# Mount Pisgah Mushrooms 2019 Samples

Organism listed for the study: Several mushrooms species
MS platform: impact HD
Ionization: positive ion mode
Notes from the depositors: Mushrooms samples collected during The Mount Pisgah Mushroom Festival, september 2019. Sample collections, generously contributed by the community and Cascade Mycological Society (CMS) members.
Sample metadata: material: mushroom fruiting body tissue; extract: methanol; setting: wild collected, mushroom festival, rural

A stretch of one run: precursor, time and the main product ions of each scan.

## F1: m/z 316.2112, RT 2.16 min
70.032[15.3]; 72.048[56.7]; 84.013[19.0]
84.050[22.0]; 86.066[100.0]; 87.069[9.4]
107.021[7.8]; 110.042[22.8]; 112.058[9.1]
113.043[8.8]; 114.064[21.2]; 116.045[11.8]
120.054[18.7]; 125.999[10.4]; 127.007[15.5]
128.080[12.4]; 129.076[34.1]; 136.049[13.2]
159.090[59.8]; 171.128[42.1]; 173.107[99.5]
185.076[11.5]; 197.109[10.9]; 199.160[15.9]
201.103[8.7]; 212.116[9.4]; 217.134[9.3]
230.119[10.5]

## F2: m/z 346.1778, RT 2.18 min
86.066[4.9]; 98.031[8.2]; 120.054[8.6]
141.077[4.6]; 159.070[9.5]; 170.038[8.1]
172.092[6.1]; 175.065[8.4]; 186.102[4.8]
200.087[12.5]; 217.115[37.4]; 218.119[4.4]
244.129[4.8]; 245.112[100.0]; 246.115[14.4]
287.138[7.8]; 304.164[12.1]; 346.176[16.4]

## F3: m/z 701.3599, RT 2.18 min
86.066[5.3]; 115.062[1.0]; 147.051[2.0]
158.070[1.5]; 201.105[1.1]; 203.082[1.2]
229.066[3.6]; 229.103[1.1]; 286.139[3.7]
310.182[1.8]; 314.157[2.6]; 326.136[1.4]
327.205[1.8]; 342.154[2.0]; 343.161[2.9]
345.215[4.3]; 360.185[1.2]; 425.213[1.2]
473.279[20.6]; 474.279[5.4]; 555.287[3.0]
556.287[1.5]; 573.297[12.2]; 574.302[2.8]
656.339[1.1]; 683.341[1.1]; 684.328[1.1]
701.360[100.0]

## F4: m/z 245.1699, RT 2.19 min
70.034[9.5]; 84.013[8.4]; 84.049[20.4]
84.999[6.6]; 86.066[100.0]; 87.070[12.8]
103.025[14.5]; 105.042[64.3]; 106.046[14.7]
110.044[20.0]; 112.061[6.5]; 117.043[5.9]
120.056[11.9]; 128.036[8.2]; 129.077[9.0]
133.082[6.5]; 136.033[7.8]; 136.054[7.1]
138.047[8.0]; 148.034[5.6]; 153.996[5.7]
159.068[13.6]; 162.056[6.2]; 168.063[6.4]
182.071[5.5]; 187.056[6.3]; 215.094[8.7]
228.082[7.0]

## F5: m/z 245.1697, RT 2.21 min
79.022[4.8]; 84.015[6.3]; 84.050[11.3]
86.066[100.0]; 103.027[9.3]; 105.042[15.7]
110.043[5.6]; 120.055[12.7]; 132.077[16.6]
136.036[5.5]; 136.051[5.2]; 159.067[4.4]
210.091[5.1]

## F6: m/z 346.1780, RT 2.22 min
86.066[21.8]; 98.031[8.8]; 120.054[7.7]
129.076[6.5]; 130.039[14.1]; 132.056[10.9]
136.049[5.6]; 141.077[8.1]; 143.095[4.8]
144.041[9.0]; 158.073[16.6]; 159.069[38.6]
160.071[7.3]; 170.038[21.0]; 172.088[7.4]
175.065[7.5]; 185.080[10.7]; 186.104[5.6]
200.088[10.7]; 213.082[6.7]; 217.115[34.4]
218.121[4.2]; 244.127[6.5]; 245.112[100.0]
246.115[15.5]; 287.134[12.8]; 304.165[11.6]
346.173[14.3]

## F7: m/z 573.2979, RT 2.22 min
86.066[11.0]; 112.059[4.1]; 114.028[6.2]
129.076[3.5]; 155.057[3.8]; 157.073[3.4]
158.070[7.3]; 169.074[3.2]; 171.091[4.6]
175.098[21.5]; 183.128[4.0]; 185.072[4.4]
201.103[7.3]; 215.095[11.7]; 229.064[12.3]
229.099[4.1]; 263.089[3.4]; 274.127[4.0]
310.174[3.3]; 314.159[6.0]; 328.188[3.5]
342.156[6.4]; 345.215[35.2]; 346.216[8.9]
360.131[4.7]; 402.189[3.4]; 571.351[4.2]
573.298[100.0]

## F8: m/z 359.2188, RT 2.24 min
70.033[9.6]; 72.049[14.4]; 83.029[8.2]
84.014[18.7]; 84.050[9.9]; 86.065[26.5]
101.042[8.9]; 102.027[9.9]; 110.044[11.4]
120.054[7.3]; 127.061[8.4]; 129.040[12.7]
129.076[18.0]; 132.077[12.8]; 136.050[9.6]
138.066[31.4]; 155.094[26.6]; 157.077[6.3]
159.069[7.4]; 175.098[6.1]; 182.107[82.3]
183.092[100.0]; 186.084[6.7]; 200.119[31.3]
201.101[9.5]; 210.105[18.3]; 212.113[7.1]
341.204[7.2]

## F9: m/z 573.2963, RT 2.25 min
86.066[31.8]; 101.042[8.5]; 114.028[9.6]
129.076[15.0]; 158.069[14.9]; 162.054[10.5]
169.077[9.8]; 173.070[7.8]; 173.104[12.7]
175.096[15.4]; 199.085[9.6]; 201.103[29.7]
213.105[15.2]; 215.093[16.1]; 229.065[12.7]
232.124[9.2]; 242.099[8.7]; 244.148[14.6]
262.124[13.7]; 323.183[11.4]; 324.189[19.6]
345.213[43.3]; 346.219[14.2]; 354.203[8.7]
360.133[11.7]; 375.212[8.2]; 571.355[9.8]
573.297[100.0]

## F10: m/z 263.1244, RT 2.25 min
70.034[5.7]; 84.050[6.0]; 86.066[5.2]
103.025[7.5]; 110.043[12.0]; 116.044[21.5]
120.054[100.0]; 121.058[8.0]; 129.077[5.9]

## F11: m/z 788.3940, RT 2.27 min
86.066[1.9]; 172.089[0.8]; 201.104[1.6]
216.082[0.9]; 229.063[0.8]; 234.092[1.7]
310.175[0.8]; 314.161[1.3]; 325.151[0.9]
327.199[1.4]; 342.153[2.4]; 373.176[1.5]
386.195[0.8]; 399.179[1.3]; 425.207[0.8]
555.280[2.8]; 556.288[1.3]; 560.311[13.5]
561.318[4.5]; 627.301[1.1]; 655.350[1.0]
658.312[0.8]; 683.350[1.3]; 701.365[2.2]
770.384[1.5]; 771.375[1.0]; 785.373[0.9]
788.393[100.0]

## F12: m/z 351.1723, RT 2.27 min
86.030[26.7]; 86.065[44.7]; 88.009[15.6]
112.060[14.9]; 114.027[36.7]; 115.060[20.8]
129.076[15.3]; 130.025[26.9]; 136.051[26.2]
140.056[14.6]; 141.078[15.1]; 143.093[17.4]
147.052[45.1]; 158.069[12.9]; 172.086[19.7]
175.098[13.6]; 182.062[11.8]; 183.092[14.6]
197.083[35.1]; 201.104[100.0]; 214.111[15.6]
215.097[13.8]; 229.103[13.0]; 232.123[72.5]
286.138[38.7]; 303.121[13.7]; 343.162[18.4]
345.215[40.4]

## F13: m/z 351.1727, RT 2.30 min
70.034[14.1]; 84.050[20.8]; 86.029[24.2]
86.066[61.3]; 110.044[33.8]; 114.027[35.4]
115.059[13.0]; 120.054[18.5]; 129.077[49.0]
130.025[20.4]; 136.052[53.1]; 143.094[21.8]
147.052[33.5]; 165.032[22.4]; 172.089[21.9]
175.096[22.9]; 182.063[22.4]; 197.082[40.5]
201.104[100.0]; 214.111[15.1]; 215.098[18.4]
229.064[18.4]; 232.123[71.1]; 239.084[22.9]
286.138[37.6]; 327.202[13.5]; 343.159[14.4]
345.213[48.2]

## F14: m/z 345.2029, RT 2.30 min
70.032[7.6]; 72.049[15.3]; 86.066[30.9]
97.994[7.9]; 109.996[7.3]; 110.043[9.7]
120.054[7.6]; 124.049[9.7]; 127.061[43.9]
129.076[15.1]; 130.061[8.1]; 132.076[22.4]
141.078[84.4]; 152.047[22.9]; 156.079[14.2]
157.074[11.7]; 158.073[5.8]; 159.069[7.8]
169.075[51.3]; 170.040[6.9]; 186.103[100.0]
187.087[7.0]; 187.104[6.9]; 189.101[8.6]
200.120[6.1]; 201.104[31.4]; 230.120[6.3]
311.147[10.6]

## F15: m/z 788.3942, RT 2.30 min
86.067[9.4]; 129.075[4.1]; 136.036[9.0]
186.102[3.9]; 187.086[4.3]; 214.101[6.0]
216.080[5.0]; 234.092[6.6]; 315.155[3.9]
327.201[4.3]; 348.059[14.1]; 357.169[5.4]
361.165[4.8]; 362.166[4.6]; 386.188[4.7]
413.185[5.2]; 439.097[13.2]; 547.282[5.0]
555.275[6.1]; 560.311[12.5]; 561.326[6.2]
627.293[6.5]; 642.314[4.6]; 701.354[4.5]
732.320[4.1]; 785.387[7.9]; 786.411[8.8]
788.392[100.0]

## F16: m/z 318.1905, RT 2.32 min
72.048[11.3]; 86.066[11.0]; 87.025[4.1]
114.064[17.5]; 159.090[100.0]; 160.093[5.5]

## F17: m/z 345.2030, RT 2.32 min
70.031[5.2]; 72.049[25.2]; 86.066[30.5]
87.025[11.3]; 97.994[9.6]; 99.064[6.9]
110.043[9.8]; 120.055[8.6]; 124.050[12.7]
127.061[49.0]; 129.078[11.9]; 130.062[8.0]
132.076[17.0]; 141.078[93.3]; 142.064[6.3]
142.080[8.3]; 152.047[17.7]; 156.080[11.7]
157.074[8.8]; 166.065[5.3]; 169.075[50.7]
183.093[5.1]; 186.103[100.0]; 187.089[10.7]
201.104[29.0]; 214.100[6.4]; 230.122[9.0]
311.146[9.9]

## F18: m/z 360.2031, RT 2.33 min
70.033[4.1]; 72.049[19.6]; 84.014[13.2]
86.066[24.0]; 102.026[19.4]; 110.044[6.1]
129.078[7.5]; 132.077[13.7]; 138.066[23.1]
143.094[6.0]; 155.095[5.3]; 156.079[22.2]
183.092[82.1]; 184.094[4.7]; 188.050[5.3]
201.104[100.0]; 202.108[8.5]; 231.151[4.2]

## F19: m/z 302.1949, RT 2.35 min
72.048[44.1]; 84.050[8.4]; 86.066[16.1]
110.043[7.3]; 120.055[5.1]; 129.077[9.4]
132.077[8.3]; 143.094[100.0]; 144.095[4.5]
171.091[5.9]; 175.097[4.6]

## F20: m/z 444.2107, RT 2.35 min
86.066[8.3]; 124.991[6.0]; 127.007[10.5]
129.076[4.6]; 147.054[4.2]; 291.104[11.2]
309.114[100.0]; 310.118[17.0]; 311.113[5.0]
323.132[6.1]; 341.143[81.2]; 342.145[13.4]
343.140[4.3]; 357.138[6.3]; 367.123[8.1]
368.191[11.8]; 369.193[4.2]; 400.218[20.6]
401.222[5.3]

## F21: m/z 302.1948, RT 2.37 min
72.048[39.4]; 84.049[5.7]; 86.066[24.1]
110.044[11.2]; 120.053[7.3]; 129.076[14.9]
132.076[4.1]; 143.093[100.0]; 144.097[5.4]
157.110[4.8]; 171.092[8.1]; 175.097[5.9]
231.153[4.8]

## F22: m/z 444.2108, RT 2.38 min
86.067[4.3]; 124.990[4.2]; 127.007[10.1]
187.087[4.6]; 291.102[10.2]; 309.115[64.0]
310.119[13.0]; 323.131[6.3]; 341.143[100.0]
342.145[24.1]; 343.142[6.0]; 357.136[4.8]
367.122[6.8]; 368.189[5.9]; 400.218[24.4]
401.221[5.9]

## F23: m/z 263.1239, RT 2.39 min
70.032[6.3]; 103.026[10.3]; 116.043[23.7]
120.054[100.0]; 121.057[7.5]; 129.077[6.3]

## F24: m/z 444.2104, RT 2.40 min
70.033[5.0]; 86.066[13.5]; 124.991[5.4]
127.007[14.9]; 129.077[12.6]; 136.051[4.2]
147.052[4.9]; 162.053[6.7]; 169.113[4.4]
185.144[7.3]; 201.104[7.0]; 291.103[11.3]
309.114[70.5]; 310.118[18.3]; 311.114[4.6]
323.131[7.6]; 341.142[100.0]; 342.145[22.1]
343.144[6.1]; 357.136[5.8]; 368.191[5.7]
400.218[20.6]; 401.220[6.6]

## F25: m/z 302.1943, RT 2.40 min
70.033[13.1]; 72.049[19.6]; 84.014[6.6]
84.050[10.5]; 86.066[100.0]; 110.044[17.1]
112.060[7.8]; 118.059[21.7]; 120.053[13.6]
129.077[16.8]; 130.038[7.1]; 132.055[6.1]
132.076[5.4]; 143.094[20.1]; 144.057[5.8]
146.036[24.3]; 157.111[42.3]; 158.068[5.3]
158.111[5.5]; 159.070[6.4]; 167.066[5.5]
170.038[6.7]; 185.082[7.1]; 185.110[6.7]
188.050[46.9]; 189.103[16.3]; 201.104[8.2]
205.076[5.3]

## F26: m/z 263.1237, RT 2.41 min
70.032[8.2]; 84.051[4.7]; 91.024[5.3]
103.027[11.6]; 116.043[25.7]; 120.054[100.0]
121.058[6.1]; 129.076[7.3]; 136.050[4.6]

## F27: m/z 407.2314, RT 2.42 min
86.066[15.2]; 96.015[7.0]; 128.081[6.6]
164.085[45.8]; 165.087[6.3]; 168.080[8.1]
170.097[4.3]; 194.098[12.5]; 196.114[19.5]
200.110[4.8]; 210.093[14.3]; 212.110[35.8]
213.113[5.6]; 230.122[100.0]; 231.125[14.4]
245.169[8.8]; 258.118[10.3]; 276.129[4.3]
277.177[5.4]; 323.185[77.6]; 324.188[15.0]
325.196[4.8]; 353.197[19.6]; 354.200[4.2]
371.208[24.3]; 372.212[4.7]; 389.220[7.1]

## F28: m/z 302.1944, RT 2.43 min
72.048[12.8]; 86.066[23.7]; 110.043[6.0]
118.038[5.1]; 129.077[8.8]; 130.040[8.6]
131.055[4.5]; 132.056[18.0]; 132.075[4.6]
136.051[4.1]; 143.095[4.5]; 144.056[16.5]
146.036[30.3]; 157.111[7.4]; 159.069[36.1]
170.038[9.2]; 188.050[100.0]; 189.054[5.0]
205.078[6.9]

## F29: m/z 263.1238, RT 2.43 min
70.032[7.0]; 72.049[4.1]; 84.050[6.0]
86.066[11.7]; 103.026[14.1]; 110.044[8.2]
116.044[19.5]; 120.054[100.0]; 121.058[7.2]
129.076[9.1]; 130.061[4.7]; 143.093[6.6]

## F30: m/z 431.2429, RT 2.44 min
70.033[24.2]; 72.048[39.3]; 86.066[99.9]
110.042[26.3]; 116.044[68.7]; 120.054[29.0]
129.077[36.7]; 136.050[27.6]; 143.094[72.8]
144.042[27.4]; 147.053[24.8]; 157.111[29.6]
159.069[46.2]; 162.054[97.2]; 170.039[27.1]
171.091[63.1]; 185.144[89.1]; 186.106[22.0]
187.087[38.3]; 199.088[26.7]; 199.160[22.9]
203.084[27.6]; 213.140[43.6]; 217.100[57.6]
261.130[32.2]; 309.113[67.0]; 327.126[100.0]
386.203[38.5]

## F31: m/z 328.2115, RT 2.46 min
70.033[37.9]; 84.050[5.6]; 86.066[24.7]
110.043[9.6]; 120.054[11.0]; 129.076[8.2]
136.050[9.3]; 169.112[7.9]; 173.106[6.8]
183.128[13.1]; 185.079[4.7]; 201.105[4.6]
215.121[100.0]; 216.124[9.8]; 221.088[4.1]
229.137[40.9]; 239.133[4.6]

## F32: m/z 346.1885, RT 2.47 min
70.032[16.3]; 72.049[42.0]; 84.013[17.6]
84.050[25.3]; 86.066[100.0]; 110.044[50.7]
120.054[36.4]; 127.061[30.6]; 129.077[64.7]
132.076[34.1]; 136.051[19.9]; 141.078[33.5]
142.062[20.2]; 143.094[19.3]; 147.088[15.9]
156.054[20.2]; 156.080[19.6]; 159.068[16.1]
166.066[33.1]; 169.076[31.5]; 183.092[30.5]
185.079[19.9]; 187.087[97.4]; 201.104[81.5]
212.073[33.2]; 216.105[16.8]; 229.100[17.9]
235.092[17.8]

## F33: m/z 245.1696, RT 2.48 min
84.014[15.1]; 86.066[100.0]; 87.069[4.2]
132.076[10.5]

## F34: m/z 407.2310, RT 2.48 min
70.033[6.2]; 86.066[23.0]; 96.015[8.7]
110.044[9.0]; 120.054[15.1]; 128.083[7.6]
129.077[16.9]; 136.051[6.7]; 144.041[6.2]
159.067[5.9]; 164.085[62.1]; 165.088[6.8]
168.080[11.0]; 194.098[14.6]; 196.113[16.3]
210.093[19.1]; 212.110[35.6]; 230.122[100.0]
231.124[13.1]; 245.170[10.1]; 258.118[10.8]
323.184[99.3]; 324.187[19.7]; 353.197[18.8]
354.202[5.8]; 371.208[26.0]; 372.212[6.6]
389.218[7.0]

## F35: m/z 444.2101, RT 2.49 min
86.066[5.3]; 124.991[4.1]; 127.007[9.3]
291.103[10.1]; 309.114[61.9]; 310.117[12.2]
323.130[5.8]; 341.142[100.0]; 342.145[22.4]
343.142[5.4]; 357.139[4.9]; 368.192[5.5]
400.219[26.8]; 401.221[5.8]

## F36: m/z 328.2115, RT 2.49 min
70.033[15.1]; 84.050[5.7]; 86.066[20.2]
91.024[14.6]; 110.044[9.2]; 119.022[18.8]
120.054[17.6]; 129.077[10.0]; 136.051[100.0]
137.054[11.1]; 169.112[13.1]; 185.144[7.0]
197.108[5.0]; 215.120[4.4]; 229.137[39.4]

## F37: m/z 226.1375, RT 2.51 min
60.022[7.1]; 77.007[12.0]; 79.023[4.9]
81.039[6.2]; 84.051[9.9]; 91.025[42.5]
93.040[100.0]; 94.044[4.5]; 95.021[7.2]
105.016[10.2]; 105.041[14.7]; 106.048[4.5]
111.052[18.2]; 120.053[8.6]; 121.074[37.2]
131.060[5.1]; 133.051[4.9]; 226.138[8.3]

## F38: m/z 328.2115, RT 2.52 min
70.032[22.8]; 72.048[6.1]; 86.066[12.7]
91.024[17.3]; 110.043[4.8]; 119.023[22.9]
120.054[15.0]; 129.076[4.6]; 136.051[100.0]
137.054[10.9]; 169.112[55.8]; 185.144[4.3]
197.109[8.9]; 229.137[20.6]; 231.153[6.3]

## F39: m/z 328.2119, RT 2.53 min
70.032[52.4]; 72.048[12.3]; 84.050[4.3]
86.066[12.3]; 91.024[18.8]; 110.044[4.8]
119.023[18.6]; 120.054[19.3]; 129.077[6.7]
132.076[5.4]; 136.051[87.9]; 137.054[8.1]
169.112[100.0]; 170.114[6.3]; 197.109[12.6]
229.137[24.7]; 231.153[9.5]

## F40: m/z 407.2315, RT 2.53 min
86.066[14.7]; 120.054[4.4]; 128.081[7.4]
138.031[5.8]; 159.069[4.4]; 164.085[44.4]
165.088[6.2]; 168.080[9.4]; 186.093[6.3]
194.097[13.7]; 196.114[29.2]; 197.116[4.7]
210.094[18.3]; 212.110[35.3]; 213.114[5.8]
230.122[86.8]; 231.125[10.5]; 245.170[10.1]
258.119[9.3]; 277.177[8.1]; 323.185[100.0]
324.188[19.4]; 325.198[6.7]; 353.197[24.6]
354.201[4.6]; 371.208[29.6]; 372.212[6.6]
389.221[7.4]

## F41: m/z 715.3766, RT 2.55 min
86.066[13.5]; 129.077[15.3]; 136.051[6.2]
161.070[12.0]; 171.093[6.4]; 173.070[7.3]
183.128[8.6]; 187.089[8.8]; 197.108[7.0]
201.103[14.0]; 214.100[7.3]; 215.123[6.6]
229.101[15.5]; 229.138[8.6]; 230.099[10.1]
279.121[10.4]; 284.147[22.6]; 300.147[13.9]
337.129[6.6]; 342.155[7.5]; 386.198[6.7]
485.265[10.9]; 487.294[20.0]; 488.298[7.8]
543.270[6.6]; 712.391[8.3]; 713.432[14.3]
715.375[100.0]

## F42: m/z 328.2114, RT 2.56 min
70.032[67.9]; 72.049[8.4]; 84.050[7.9]
86.066[21.6]; 110.044[8.3]; 120.053[8.7]
127.006[4.3]; 129.077[13.2]; 136.051[12.3]
169.112[87.2]; 170.114[4.1]; 183.128[5.4]
197.108[11.8]; 211.124[5.5]; 215.121[100.0]
216.123[6.3]; 229.136[10.3]; 231.153[7.3]
328.213[4.1]

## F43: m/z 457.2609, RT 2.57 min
70.032[15.0]; 72.048[7.9]; 86.066[16.5]
110.044[5.0]; 116.044[5.3]; 120.052[5.2]
129.077[11.3]; 144.041[11.4]; 162.053[40.5]
169.111[100.0]; 170.114[15.0]; 171.127[10.0]
173.107[6.3]; 183.129[7.7]; 185.145[5.7]
186.104[4.7]; 196.040[4.3]; 197.109[61.7]
198.112[7.6]; 199.161[8.3]; 201.104[7.7]
211.126[5.4]; 229.137[8.0]; 231.080[8.5]
261.130[24.9]; 262.131[4.8]; 296.184[7.7]
457.257[5.6]

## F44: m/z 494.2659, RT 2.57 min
70.033[27.5]; 86.066[46.3]; 110.043[41.8]
120.054[56.1]; 129.077[28.7]; 136.051[66.0]
150.068[34.2]; 173.106[21.3]; 180.081[22.8]
197.110[22.5]; 198.093[30.8]; 201.104[25.2]
213.105[30.2]; 215.120[19.6]; 216.105[100.0]
217.107[28.0]; 230.121[48.4]; 251.123[85.3]
263.161[22.2]; 279.121[40.7]; 281.135[26.4]
299.147[23.5]; 311.146[19.0]; 311.185[19.6]
410.221[75.7]; 422.224[19.5]; 440.234[28.3]
492.275[58.5]

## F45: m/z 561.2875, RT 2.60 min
70.033[27.6]; 86.066[42.7]; 120.055[28.7]
129.077[57.4]; 136.051[25.7]; 159.089[30.7]
169.111[20.2]; 173.105[26.6]; 185.076[21.6]
187.087[30.8]; 187.123[24.2]; 201.104[57.6]
206.084[85.1]; 215.121[47.0]; 216.111[21.8]
229.102[35.3]; 229.137[29.2]; 230.098[21.0]
230.120[23.0]; 231.081[20.6]; 243.117[19.8]
244.113[41.6]; 249.108[26.3]; 279.120[22.4]
295.116[26.6]; 343.186[21.2]; 399.167[100.0]
400.172[28.3]

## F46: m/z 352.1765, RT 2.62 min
70.033[5.1]; 72.049[13.3]; 86.066[11.2]
91.024[5.7]; 110.043[8.7]; 114.064[14.8]
119.022[5.5]; 120.054[43.6]; 129.077[7.5]
132.078[4.3]; 136.050[53.1]; 137.054[4.8]
147.020[4.2]; 159.090[100.0]; 160.093[7.5]
166.064[18.5]; 175.098[4.7]; 187.087[4.1]

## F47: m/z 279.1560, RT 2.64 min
69.037[7.3]; 86.066[100.0]; 87.068[4.5]
120.054[56.4]; 121.057[5.8]; 166.064[15.8]

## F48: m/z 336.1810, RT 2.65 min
70.033[9.8]; 72.049[32.9]; 84.014[5.4]
84.050[9.6]; 86.065[14.7]; 103.026[4.7]
110.044[22.3]; 111.048[4.3]; 120.054[73.8]
121.057[5.7]; 127.006[4.5]; 129.077[19.9]
130.040[24.9]; 132.056[29.8]; 136.040[6.6]
141.077[5.2]; 142.042[8.0]; 143.094[64.3]
144.056[15.5]; 159.069[100.0]; 160.072[11.7]
166.065[34.1]; 167.066[5.9]; 170.037[41.6]
171.041[4.5]; 171.091[7.5]; 185.078[5.1]

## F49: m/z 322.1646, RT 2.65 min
70.032[13.6]; 72.047[14.0]; 84.051[19.8]
86.066[41.3]; 95.031[16.3]; 110.043[26.2]
120.054[100.0]; 125.998[24.7]; 127.007[27.5]
129.076[81.7]; 130.076[8.9]; 136.037[82.5]
151.009[9.1]; 156.053[8.3]; 162.078[9.4]
164.084[8.0]; 166.064[12.0]; 174.076[16.2]
175.095[18.1]; 179.007[38.3]; 185.079[19.8]
187.097[13.8]; 215.095[8.5]; 238.085[46.7]
240.133[24.4]; 258.144[12.9]; 282.077[11.4]
320.163[28.9]

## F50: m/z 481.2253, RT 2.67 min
86.066[66.3]; 110.043[21.6]; 116.044[16.2]
120.054[63.8]; 129.077[30.3]; 136.050[84.6]
164.086[43.2]; 166.064[63.5]; 167.064[16.0]
173.107[51.8]; 175.050[19.0]; 188.049[24.8]
188.069[18.4]; 194.098[21.7]; 201.103[54.3]
207.094[34.5]; 212.110[37.5]; 229.102[23.2]
229.137[42.2]; 230.122[89.3]; 231.124[17.9]
235.127[29.9]; 253.103[24.4]; 283.095[17.6]
396.183[100.0]; 397.187[19.4]; 426.197[20.3]
444.207[37.5]

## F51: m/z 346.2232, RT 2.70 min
70.033[10.5]; 72.049[5.2]; 74.028[9.3]
84.015[4.2]; 84.051[8.2]; 86.066[42.8]
101.043[10.5]; 110.044[12.6]; 120.054[24.0]
129.076[21.5]; 130.041[6.1]; 132.077[5.4]
136.049[7.8]; 138.041[4.2]; 142.098[16.9]
143.094[12.6]; 155.058[5.2]; 159.069[4.3]
169.110[6.4]; 170.038[8.0]; 175.097[6.3]
187.123[100.0]; 188.127[5.2]; 201.104[4.4]
202.066[5.1]
